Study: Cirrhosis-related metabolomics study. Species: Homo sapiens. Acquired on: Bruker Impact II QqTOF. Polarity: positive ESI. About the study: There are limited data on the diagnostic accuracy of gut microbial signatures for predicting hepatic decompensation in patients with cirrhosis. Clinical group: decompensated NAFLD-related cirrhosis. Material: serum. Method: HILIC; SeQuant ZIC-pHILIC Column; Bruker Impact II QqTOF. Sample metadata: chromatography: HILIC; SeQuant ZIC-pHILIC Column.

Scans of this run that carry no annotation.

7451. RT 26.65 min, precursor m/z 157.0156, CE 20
# intense
98.9751

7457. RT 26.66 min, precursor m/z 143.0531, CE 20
# intense
83.0211

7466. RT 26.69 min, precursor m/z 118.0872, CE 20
# intense
118.0856

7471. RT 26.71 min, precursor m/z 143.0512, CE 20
# intense
83.0217

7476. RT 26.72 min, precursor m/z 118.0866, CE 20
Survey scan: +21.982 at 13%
# intense
118.0864

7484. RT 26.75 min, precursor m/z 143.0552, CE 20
# intense
83.0214

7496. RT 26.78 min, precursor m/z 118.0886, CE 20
# intense
118.0864

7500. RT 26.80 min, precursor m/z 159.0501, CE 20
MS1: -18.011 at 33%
# intense
98.9748

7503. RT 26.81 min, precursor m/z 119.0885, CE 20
# intense
118.0861

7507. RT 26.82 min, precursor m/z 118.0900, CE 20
# intense
118.0856

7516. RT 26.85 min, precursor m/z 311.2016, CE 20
# intense
311.1992

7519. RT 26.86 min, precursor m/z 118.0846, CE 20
# intense
118.0867
